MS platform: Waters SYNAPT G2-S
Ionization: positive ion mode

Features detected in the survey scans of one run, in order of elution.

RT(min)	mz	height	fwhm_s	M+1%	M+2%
2.60	638.378	4.5e2	23	-	-
2.66	549.479	4.4e2	33	-	-
2.66	756.627	3.5e2	19	-	-
2.66	675.516	2.9e2	15	-	-
2.71	591.487	3.7e2	30	-	-
2.71	571.597	2.6e2	11	-	-
2.75	484.302	3.7e2	20	-	-
2.75	370.287	3.5e2	15	-	-
2.75	383.328	2.8e2	21	-	-
2.78	715.149	4.3e2	8	-	-
2.78	271.114	3.4e2	8	-	-
2.78	288.250	2.9e2	13	-	-
2.82	786.246	3.6e2	22	-	-
2.84	284.290	4.3e2	36	-	-
2.84	316.077	3.9e2	24	-	-
2.84	297.212	3.8e2	16	-	-
2.84	289.067	3.0e2	15	-	-
2.88	661.482	3.9e2	24	-	-
2.88	391.280	2.9e2	18	-	-
2.88	542.419	3.9e2	38	-	-
2.88	691.488	3.6e2	20	-	-
2.88	303.100	3.2e2	11	-	-
2.93	515.227	3.6e2	13	-	-
2.93	251.035	3.4e2	17	-	-
2.93	380.167	3.2e2	13	-	-
2.93	414.183	3.1e2	17	-	-
2.93	599.496	2.8e2	13	-	-
2.97	277.068	4.2e2	40	-	-
2.97	862.257	3.6e2	17	-	-
2.97	386.193	3.5e2	8	-	-
2.97	278.100	3.4e2	9	-	-
2.97	326.962	3.0e2	9	-	-
2.99	368.183	3.9e2	9	-	-
2.99	483.364	3.8e2	13	-	-
2.99	329.247	3.2e2	16	-	-
3.02	357.060	4.4e2	12	-	-
3.02	425.206	4.3e2	19	-	-
3.02	119.015	4.1e2	14	-	-
3.06	311.290	2.9e2	14	-	-
3.06	353.134	2.8e2	14	-	-
3.06	646.498	2.5e2	9	-	-
3.07	614.176	2.9e2	7	-	-
3.09	376.134	3.7e2	7	-	-
3.10	420.236	3.6e2	35	-	-
3.10	171.148	3.5e2	19	-	-
3.20	614.479	4.2e2	10	-	-
3.20	741.629	4.1e2	11	-	-
3.20	430.084	4.0e2	17	-	-
3.20	118.065	3.3e2	14	-	-
3.23	912.246	4.3e2	37	-	-
3.23	322.163	4.0e2	27	-	-
3.23	338.139	3.6e2	21	-	-
3.23	165.037	3.5e2	20	-	-
3.23	694.171	3.2e2	36	-	-
3.25	155.069	4.4e2	14	-	-
3.25	373.301	3.7e2	10	-	-
3.27	258.075	4.0e2	38	-	-
3.27	565.351	3.7e2	36	-	-
3.27	934.275	3.2e2	14	-	-
3.27	301.279	2.8e2	8	-	-
3.29	432.198	3.9e2	22	-	-
3.29	469.346	3.9e2	19	-	-
3.33	766.646	4.2e2	10	-	-
3.33	353.214	3.4e2	17	-	-
3.33	497.333	3.0e2	15	-	-
3.34	699.583	4.0e2	15	-	-
3.34	600.465	3.6e2	18	-	-
3.34	376.353	2.7e2	18	-	-
3.39	950.270	4.1e2	22	-	-
3.39	389.392	3.9e2	18	-	-
3.39	464.224	3.8e2	14	-	-
3.39	394.183	3.8e2	16	-	-
3.39	311.291	3.6e2	28	-	-
3.39	103.954	3.3e2	19	-	-
3.39	320.112	3.0e2	18	-	-
3.43	364.315	2.9e2	13	-	-
3.46	455.330	3.6e2	34	-	-
3.49	430.148	4.3e2	23	-	-
3.49	936.554	3.7e2	26	-	-
3.52	756.624	4.0e2	26	-	-
3.52	322.165	3.8e2	28	-	-
3.55	332.300	4.5e2	28	-	-
3.55	372.176	4.3e2	28	-	-
3.55	689.190	4.0e2	28	-	-
3.55	445.113	3.4e2	14	-	-
3.59	740.663	4.1e2	28	-	-
3.59	430.084	3.6e2	16	-	-
3.59	792.701	3.3e2	16	-	-
3.59	185.078	3.2e2	14	-	-
3.59	501.272	3.0e2	15	-	-
3.63	444.271	4.4e2	64	-	-
3.63	517.239	3.6e2	18	-	-
3.70	742.606	3.3e2	32	-	-
3.73	766.638	4.1e2	18	-	-
3.73	128.956	4.0e2	24	-	-
3.73	240.120	3.9e2	11	-	-
3.73	236.089	3.6e2	28	-	-
3.73	224.089	3.3e2	42	-	-
3.73	347.309	3.3e2	20	-	-
3.76	809.730	4.2e2	13	-	-
3.85	507.274	3.9e2	20	-	-
3.85	576.498	3.8e2	26	-	-
3.85	394.184	3.1e2	47	-	-
3.89	892.533	4.3e2	28	-	-
3.89	410.196	3.5e2	14	-	-
3.89	818.338	3.3e2	15	-	-
3.91	563.494	4.0e2	16	-	-
3.91	251.035	3.7e2	22	-	-
3.91	792.660	3.6e2	33	-	-
3.95	795.712	4.3e2	24	-	-
3.95	327.073	3.6e2	20	-	-
3.95	898.755	3.3e2	18	-	-
3.98	896.757	4.2e2	22	-	-
3.98	611.338	4.0e2	12	-	-
3.98	329.312	3.9e2	32	-	-
4.02	570.449	3.3e2	26	-	-
4.02	389.390	3.2e2	16	-	-
4.02	461.144	3.1e2	22	-	-
4.06	835.740	4.3e2	20	-	-
4.06	768.660	3.5e2	45	-	-
4.09	284.291	3.2e2	18	-	-
4.09	308.131	3.1e2	17	-	-
4.12	851.773	4.3e2	26	-	-
4.12	288.249	4.1e2	23	-	-
4.12	430.083	4.1e2	12	-	-
4.12	91.053	3.9e2	16	-	-
4.12	399.320	2.7e2	16	-	-
4.16	794.250	4.2e2	29	-	-
4.16	936.551	4.1e2	31	-	-
4.19	740.627	4.4e2	68	-	-
4.19	872.754	4.1e2	28	-	-
4.19	468.382	4.1e2	21	-	-
4.19	358.363	3.6e2	43	-	-
4.19	540.437	3.3e2	18	-	-
4.19	393.242	3.3e2	19	-	-
4.25	376.351	4.2e2	25	-	-
4.25	142.085	3.9e2	33	-	-
4.25	205.050	3.5e2	11	-	-
4.25	243.283	3.0e2	18	-	-
4.28	615.488	4.3e2	51	-	-
4.31	444.275	4.3e2	13	-	-
4.31	795.716	4.1e2	21	-	-
4.31	526.423	3.8e2	20	-	-
4.31	469.345	3.5e2	16	-	-
4.31	407.331	3.2e2	37	-	-
4.31	83.085	3.0e2	15	-	-
4.35	257.080	3.8e2	15	-	-
4.38	332.301	4.3e2	19	-	-
4.38	171.147	4.3e2	35	-	-
4.38	535.341	4.2e2	31	-	-
4.38	852.787	4.1e2	28	-	-
4.41	340.154	4.4e2	39	-	-
4.47	361.137	4.2e2	20	-	-
4.47	309.274	2.4e2	26	-	-
4.50	507.276	4.4e2	17	-	-
4.50	370.199	4.3e2	54	-	-
4.50	270.099	4.0e2	83	-	-
4.50	165.037	3.2e2	33	-	-
4.54	806.712	4.4e2	19	-	-
4.54	430.083	4.3e2	30	-	-
4.54	304.117	4.2e2	45	-	-
4.54	183.082	3.6e2	23	-	-
4.54	766.678	3.5e2	24	-	-
4.57	658.499	4.4e2	29	-	-
4.57	175.039	4.2e2	35	-	-
4.57	119.014	3.3e2	8	-	-
4.61	530.519	4.1e2	19	-	-
4.63	285.212	4.1e2	37	-	-
4.63	149.058	4.0e2	16	-	-
4.63	243.132	3.6e2	8	-	-
4.63	151.110	3.4e2	18	-	-
4.63	570.444	3.4e2	26	-	-
4.63	207.030	2.8e2	20	-	-
4.68	342.168	4.2e2	16	-	-
4.68	262.106	4.2e2	34	-	-
4.68	378.154	3.5e2	24	-	-
4.71	726.610	4.3e2	18	-	-
4.75	768.656	3.3e2	22	-	-
4.78	422.466	4.1e2	61	-	-
4.78	584.464	3.2e2	13	-	-
4.78	780.237	3.1e2	18	-	-
4.81	355.280	4.3e2	11	-	-
4.81	265.112	3.2e2	22	-	-
4.85	327.376	3.9e2	22	-	-
4.85	547.462	3.6e2	24	-	-
4.90	227.089	3.5e2	22	-	-
4.90	484.304	3.3e2	35	-	-
4.93	790.576	4.1e2	14	-	-
4.93	795.715	3.9e2	35	-	-
5.00	320.289	4.0e2	13	-	-
5.00	526.422	4.0e2	20	-	-
5.00	838.224	2.5e2	15	-	-
5.03	211.142	4.3e2	16	-	-
5.03	118.064	3.5e2	19	-	-
5.03	664.450	3.4e2	24	-	-
5.07	504.100	4.4e2	37	-	-
5.07	314.139	4.3e2	22	-	-
5.07	383.328	3.4e2	19	-	-
5.07	243.130	3.2e2	21	-	-
5.07	848.503	3.2e2	19	-	-
5.08	576.499	3.9e2	13	-	-
5.08	276.105	3.9e2	17	-	-
5.08	355.282	3.6e2	15	-	-
5.12	694.172	4.4e2	15	-	-
5.12	881.743	4.2e2	36	-	-
5.12	458.158	3.7e2	44	-	-
5.19	879.721	4.5e2	13	-	-
5.19	615.486	4.1e2	42	-	-
5.19	419.309	3.8e2	11	-	-
5.19	428.275	3.2e2	12	-	-
5.19	353.211	3.0e2	22	-	-
5.22	535.463	4.4e2	39	-	-
5.22	432.200	3.8e2	12	-	-
5.22	81.069	3.5e2	15	-	-
5.22	846.744	3.3e2	23	-	-
5.22	196.076	3.3e2	37	-	-
5.22	780.698	2.8e2	15	-	-
5.25	348.130	4.3e2	10	-	-
5.25	471.171	3.4e2	25	-	-
5.28	878.801	3.9e2	30	-	-
5.32	431.078	4.0e2	16	-	-
5.32	436.171	4.0e2	16	-	-
5.32	783.715	4.0e2	33	-	-
5.32	644.489	3.8e2	14	-	-
5.32	389.391	3.8e2	39	-	-
5.32	136.060	3.6e2	31	-	-
5.32	340.157	3.6e2	24	-	-
5.32	600.498	3.2e2	23	-	-
5.32	221.081	2.8e2	21	-	-
5.32	728.590	2.7e2	14	-	-
5.35	131.015	4.3e2	28	-	-
5.35	565.558	4.2e2	23	-	-
5.35	205.050	3.9e2	37	-	-
5.35	439.215	3.7e2	30	-	-
5.39	892.523	3.9e2	27	-	-
5.42	478.203	4.4e2	41	-	-
5.42	401.135	3.5e2	22	-	-
5.42	366.405	3.3e2	25	-	-
5.42	769.699	2.9e2	23	-	-
5.46	210.183	4.4e2	58	-	-
5.46	364.316	4.4e2	59	-	-
5.46	1020.358	3.9e2	17	-	-
5.46	171.146	3.5e2	17	-	-
5.49	97.064	3.5e2	87	-	-
5.49	149.058	3.3e2	23	-	-
5.49	100.956	3.1e2	13	-	-
5.55	820.717	4.0e2	18	-	-
5.55	211.143	3.8e2	15	-	-
5.58	345.271	3.8e2	19	-	-
5.58	902.793	3.8e2	27	-	-
5.58	206.045	3.5e2	35	-	-
5.58	431.085	3.5e2	23	-	-
5.58	537.527	3.5e2	19	-	-
5.61	461.142	4.3e2	13	-	-
5.61	360.216	4.3e2	46	-	-
5.61	848.507	3.7e2	22	-	-
5.61	420.236	2.8e2	19	-	-
5.65	328.151	4.5e2	17	-	-
5.65	698.583	4.3e2	17	-	-
5.65	532.231	3.8e2	34	-	-
5.65	314.139	3.6e2	21	-	-
5.65	419.309	3.1e2	15	-	-
5.65	332.975	3.0e2	10	-	-
5.68	322.164	4.0e2	27	-	-
5.68	100.111	3.4e2	25	-	-
5.68	137.058	3.4e2	30	-	-
5.71	124.086	4.4e2	18	-	-
5.71	285.212	3.7e2	30	-	-
5.77	510.427	4.2e2	11	-	-
5.77	225.123	3.9e2	15	-	-
5.77	571.591	3.4e2	22	-	-
5.80	590.414	3.6e2	30	-	-
5.80	852.786	3.5e2	27	-	-
5.80	415.031	3.3e2	18	-	-
5.84	175.040	4.1e2	54	-	-
5.84	122.059	3.9e2	13	-	-
5.84	333.145	3.7e2	11	-	-
5.87	300.122	4.3e2	42	-	-
5.87	304.115	4.3e2	24	-	-
5.87	288.249	4.2e2	52	-	-
5.87	399.352	4.0e2	17	-	-
5.87	402.353	3.9e2	22	-	-
5.87	425.206	3.9e2	15	-	-
5.87	308.146	3.5e2	22	-	-
5.87	389.391	3.4e2	20	-	-
5.90	900.786	4.5e2	11	-	-
5.90	336.217	3.9e2	36	-	-
5.94	400.209	3.4e2	19	-	-
5.94	326.140	3.3e2	30	-	-
5.94	811.748	3.1e2	22	-	-
5.99	372.176	3.9e2	42	-	-
5.99	892.527	3.1e2	20	-	-
6.02	301.120	3.7e2	24	-	-
6.02	83.085	3.6e2	13	-	-
6.05	277.111	3.8e2	11	-	-
6.05	194.115	3.5e2	47	-	-
6.09	340.155	4.4e2	22	-	-
6.09	410.227	4.4e2	13	-	-
6.12	634.441	4.1e2	18	-	-
6.12	139.121	3.8e2	26	-	-
6.18	538.483	3.1e2	20	-	-
6.21	484.303	4.2e2	24	-	-
